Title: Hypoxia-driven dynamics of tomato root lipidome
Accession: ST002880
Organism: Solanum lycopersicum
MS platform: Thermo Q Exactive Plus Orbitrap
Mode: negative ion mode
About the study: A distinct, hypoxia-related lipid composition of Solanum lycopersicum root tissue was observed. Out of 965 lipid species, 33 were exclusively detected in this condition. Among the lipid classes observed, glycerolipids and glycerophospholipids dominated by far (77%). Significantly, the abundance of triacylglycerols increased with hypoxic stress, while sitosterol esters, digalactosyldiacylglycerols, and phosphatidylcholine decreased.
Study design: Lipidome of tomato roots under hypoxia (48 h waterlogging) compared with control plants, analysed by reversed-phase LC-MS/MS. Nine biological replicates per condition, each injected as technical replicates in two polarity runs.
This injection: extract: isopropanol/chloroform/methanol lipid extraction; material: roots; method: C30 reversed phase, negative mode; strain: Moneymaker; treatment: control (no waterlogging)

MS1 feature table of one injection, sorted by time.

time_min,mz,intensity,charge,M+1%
0.86,139.907,1.1e5,-,-
0.88,292.807,6.3e5,-,-
0.88,300.749,6.2e5,-,-
0.88,325.093,6.2e5,-,-
0.88,276.833,6.0e5,-,-
0.88,235.984,5.7e5,-,-
0.88,228.813,5.6e5,-,-
0.88,324.890,5.5e5,-,-
0.88,390.881,5.3e5,-,-
0.88,296.801,5.2e5,-,-
0.88,302.746,5.2e5,-,-
0.88,129.975,5.0e5,-,-
0.88,157.050,4.9e5,-,-
0.88,380.852,4.9e5,-,-
0.88,320.807,4.8e5,-,-
0.88,245.936,4.8e5,-,-
0.88,260.851,4.5e5,-,-
0.88,261.995,4.5e5,-,-
0.88,370.823,4.4e5,-,-
0.88,372.820,4.3e5,-,-
0.88,298.752,4.2e5,-,-
0.88,406.855,4.0e5,-,-
0.88,310.778,4.0e5,-,-
0.88,352.763,4.0e5,-,-
0.88,222.868,3.8e5,-,-
0.88,242.790,3.8e5,-,-
0.88,280.827,3.7e5,-,-
0.88,348.896,3.6e5,-,-
0.88,382.849,3.5e5,-,-
0.88,196.965,3.4e5,-,-
0.88,374.907,3.4e5,-,-
0.88,354.850,3.4e5,-,-
0.88,356.847,3.4e5,-,-
0.88,340.864,3.1e5,-,-
0.88,176.889,3.0e5,-,-
0.88,364.879,3.0e5,-,-
0.88,308.006,3.0e5,-,-
0.88,127.037,3.0e5,-,-
0.88,308.781,2.9e5,-,-
0.88,226.996,2.9e5,-,-
0.88,252.819,2.8e5,-,-
0.88,279.006,2.8e5,-,-
0.88,240.101,2.8e5,-,-
0.88,388.795,2.7e5,-,-
0.88,240.793,2.6e5,-,-
0.88,481.112,2.6e5,-,-
0.88,231.937,2.5e5,-,-
0.88,398.823,2.5e5,-,-
0.88,212.921,2.5e5,-,-
0.88,271.923,2.4e5,-,-
0.88,281.951,2.4e5,-,-
0.88,384.936,2.3e5,-,-
0.88,386.797,2.3e5,-,-
0.88,178.886,2.2e5,-,-
0.88,162.842,2.2e5,-,-
0.88,290.856,2.2e5,-,-
0.88,312.775,2.1e5,-,-
0.88,364.788,2.1e5,-,-
0.88,232.897,2.1e5,-,-
0.88,268.977,2.1e5,-,-
0.88,377.086,1.9e5,-,-
0.88,135.920,1.7e5,-,-
0.88,316.859,1.7e5,-,-
0.88,144.964,1.6e5,-,-
0.88,276.959,1.5e5,-,-
0.88,345.050,1.4e5,-,-
0.88,155.873,1.4e5,-,-
0.88,416.884,1.3e5,-,-
0.91,328.839,5.6e5,-,-
0.91,142.998,5.6e5,-,-
0.91,342.734,5.6e5,-,-
0.91,338.867,5.6e5,-,-
0.91,112.945,5.6e5,-,-
0.91,112.988,4.9e5,-,-
0.91,330.836,4.9e5,-,-
0.91,344.731,4.7e5,-,-
0.91,121.943,4.6e5,-,-
0.91,318.810,4.5e5,-,-
0.91,308.916,4.3e5,-,-
0.91,112.970,4.2e5,-,-
0.91,396.826,4.0e5,-,-
0.91,360.794,3.9e5,-,-
0.91,306.830,3.8e5,-,-
0.91,217.030,3.6e5,-,-
0.91,240.028,3.5e5,-,-
0.91,250.822,3.4e5,-,-
0.91,262.848,3.4e5,-,-
0.91,168.933,3.3e5,-,-
0.91,188.915,3.0e5,-,-
0.91,272.877,3.0e5,-,-
0.91,182.834,2.7e5,-,-
0.91,400.910,2.7e5,-,-
0.91,124.990,2.5e5,-,-
0.91,124.006,2.2e5,-,-
0.91,112.990,2.1e5,-,-
0.91,184.831,2.0e5,-,-
0.91,250.000,1.9e5,-,-
0.91,392.878,1.9e5,-,-
0.91,164.839,1.9e5,-,-
0.91,355.103,1.7e5,-,-
